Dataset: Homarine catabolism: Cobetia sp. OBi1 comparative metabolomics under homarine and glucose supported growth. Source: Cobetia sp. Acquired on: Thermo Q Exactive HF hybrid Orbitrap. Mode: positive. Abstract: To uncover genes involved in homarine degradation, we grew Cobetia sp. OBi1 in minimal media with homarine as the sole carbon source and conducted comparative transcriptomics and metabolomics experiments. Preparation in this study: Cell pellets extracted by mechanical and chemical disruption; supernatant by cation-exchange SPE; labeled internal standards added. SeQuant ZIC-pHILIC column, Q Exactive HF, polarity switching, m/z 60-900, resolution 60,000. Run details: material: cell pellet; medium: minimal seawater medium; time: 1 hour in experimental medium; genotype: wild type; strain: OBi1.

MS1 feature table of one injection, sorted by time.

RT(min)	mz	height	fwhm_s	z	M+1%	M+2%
13.53	426.992	2.3e4	17	-	-	-
13.53	575.984	1.1e4	19	-	-	-
13.53	102.075	8.6e3	5	-	-	-
13.53	220.133	8.6e3	63	-	-	-
13.53	357.099	8.2e3	4	-	-	-
13.55	422.036	7.0e4	17	-	-	-
13.55	167.154	1.9e4	293	-	-	-
13.55	320.145	1.3e4	12	-	-	-
13.55	227.059	7.4e3	13	-	-	-
13.57	82.014	7.8e3	38	-	-	-
13.57	396.916	7.3e3	8	-	-	-
13.58	405.010	2.7e4	16	-	-	-
13.58	744.083	2.3e4	18	-	-	-
13.58	468.005	1.1e4	12	-	-	-
13.60	257.048	1.7e4	11	-	-	-
13.60	143.101	9.4e3	12	-	-	-
13.60	242.907	8.7e3	8	-	-	-
13.62	235.067	6.3e4	11	-	-	-
13.62	229.059	3.3e4	11	-	-	-
13.62	173.092	2.3e4	12	-	-	-
13.62	254.099	1.6e4	12	-	-	-
13.62	192.100	9.2e3	10	-	-	-
13.62	82.066	8.2e3	31	-	-	-
13.62	174.113	7.7e3	22	-	-	-
13.63	174.076	2.9e4	13	-	-	-
13.63	263.088	2.7e4	11	-	-	-
13.63	301.103	1.1e4	11	-	-	-
13.63	294.952	1.1e4	15	-	-	-
13.63	276.081	9.7e3	8	-	-	-
13.63	251.041	9.4e3	7	-	-	-
13.63	335.978	7.9e3	14	-	-	-
13.63	473.265	7.7e3	4	-	-	-
13.63	469.938	7.4e3	8	-	-	-
13.65	120.085	8.4e3	16	-	-	-
13.67	80.948	1.1e4	12	-	-	-
13.67	131.082	1.0e4	19	-	-	-
13.67	145.097	8.8e3	44	-	-	-
13.69	290.098	7.7e4	15	1	10	-
13.69	312.080	2.3e4	13	-	-	-
13.69	333.177	1.2e4	12	-	-	-
13.69	180.982	7.5e3	11	-	-	-
13.71	141.074	8.5e4	6	-	-	-
13.71	156.991	5.2e4	6	-	-	-
13.71	181.011	4.1e4	5	-	-	-
13.71	291.069	3.8e4	5	-	-	-
13.71	161.092	3.8e4	7	-	-	-
13.71	340.081	3.4e4	12	-	-	-
13.71	124.100	3.0e4	6	-	-	-
13.71	308.109	1.6e4	12	-	-	-
13.71	131.053	1.5e4	25	-	-	-
13.71	333.034	1.3e4	9	-	-	-
13.71	144.066	1.3e4	9	-	-	-
13.71	171.076	1.1e4	20	-	-	-
13.71	198.017	1.0e4	12	-	-	-
13.72	180.894	1.9e4	7	-	-	-
13.72	398.994	7.9e3	8	-	-	-
13.74	164.921	7.1e4	7	-	-	-
13.74	224.979	2.2e4	8	-	-	-
13.74	158.913	2.0e4	8	-	-	-
13.74	198.944	1.4e4	11	-	-	-
13.74	357.099	9.2e3	6	-	-	-
13.74	223.945	9.0e3	4	-	-	-
13.74	402.968	7.6e3	5	-	-	-
13.74	171.138	7.4e3	52	-	-	-
13.76	183.965	6.0e4	6	-	-	-
13.76	262.888	5.8e4	5	-	-	-
13.76	257.933	3.2e4	5	-	-	-
13.76	312.041	2.8e4	14	-	-	-
13.76	166.015	2.3e4	6	-	-	-
13.76	176.962	2.3e4	10	-	-	-
13.76	208.982	2.0e4	6	-	-	-
13.76	220.916	2.0e4	8	-	-	-
13.76	278.862	1.6e4	6	-	-	-
13.76	310.959	1.3e4	4	-	-	-
13.76	409.019	1.3e4	6	-	-	-
13.76	204.027	1.1e4	20	-	-	-
13.76	285.964	1.0e4	4	-	-	-
13.76	458.025	8.7e3	14	-	-	-
13.76	141.113	8.4e3	14	-	-	-
13.76	310.045	8.1e3	25	-	-	-
13.78	191.010	1.2e4	4	-	-	-
13.79	215.081	7.6e4	4	-	-	-
13.79	187.000	3.3e4	28	-	-	-
13.81	279.019	8.5e3	4	-	-	-
13.83	202.997	2.9e4	40	-	-	-
13.83	140.995	1.3e4	30	-	-	-
13.83	120.081	9.8e3	24	-	-	-
13.84	413.987	3.6e4	22	-	-	-
13.84	323.057	1.4e4	27	-	-	-
13.84	160.018	1.3e4	6	-	-	-
13.84	366.909	1.2e4	17	-	-	-
13.84	111.081	8.2e3	184	-	-	-
13.84	256.264	8.0e3	55	-	-	-
13.84	230.140	7.8e3	52	-	-	-
13.86	276.965	3.4e4	21	-	-	-
13.86	177.045	3.0e4	8	-	-	-
13.86	292.039	2.1e4	5	-	-	-
13.86	333.969	1.4e4	14	-	-	-
13.86	106.065	1.4e4	13	-	-	-
13.86	275.278	9.8e3	134	-	-	-
